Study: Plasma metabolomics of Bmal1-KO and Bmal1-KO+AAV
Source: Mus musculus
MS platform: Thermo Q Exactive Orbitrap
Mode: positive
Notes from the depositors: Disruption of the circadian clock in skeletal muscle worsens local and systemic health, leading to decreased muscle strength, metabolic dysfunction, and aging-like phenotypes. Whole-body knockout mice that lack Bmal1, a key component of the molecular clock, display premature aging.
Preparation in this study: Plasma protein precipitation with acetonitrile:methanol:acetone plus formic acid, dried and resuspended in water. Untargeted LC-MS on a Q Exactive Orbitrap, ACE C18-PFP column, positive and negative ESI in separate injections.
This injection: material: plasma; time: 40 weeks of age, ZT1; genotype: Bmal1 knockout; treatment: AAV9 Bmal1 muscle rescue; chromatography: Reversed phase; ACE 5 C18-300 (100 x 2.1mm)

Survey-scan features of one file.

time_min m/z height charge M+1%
0.74 526.538 1.7e5 - -
0.74 530.533 1.6e5 - -
0.74 712.444 1.6e5 - -
0.74 582.548 1.5e5 - -
0.74 234.804 1.3e5 - -
0.75 496.588 1.0e6 - -
0.75 364.697 9.5e5 - -
0.75 138.906 9.3e5 - -
0.75 378.674 9.3e5 - -
0.75 380.671 8.7e5 - -
0.75 404.683 8.5e5 - -
0.75 172.000 8.4e5 - -
0.75 494.591 8.1e5 - -
0.75 478.616 7.9e5 - -
0.75 346.726 7.7e5 - -
0.75 480.614 7.6e5 - -
0.75 418.661 7.4e5 - -
0.75 406.681 7.3e5 - -
0.75 512.562 7.3e5 - -
0.75 360.703 7.0e5 - -
0.75 440.627 7.0e5 - -
0.75 308.736 6.9e5 - -
0.75 452.606 6.8e5 - -
0.75 454.604 6.8e5 - -
0.75 424.653 6.7e5 - -
0.75 140.903 6.5e5 - -
0.75 498.585 6.3e5 - -
0.75 348.723 6.2e5 - -
0.75 190.822 6.0e5 - -
0.75 510.566 6.0e5 - -
0.75 554.547 5.9e5 - -
0.75 434.635 5.4e5 - -
0.75 376.677 5.4e5 - -
0.75 482.611 5.2e5 - -
0.75 292.762 4.9e5 - -
0.75 570.520 4.8e5 - -
0.75 538.572 4.6e5 - -
0.75 324.710 4.4e5 - -
0.75 552.549 4.3e5 - -
0.75 514.559 4.1e5 - -
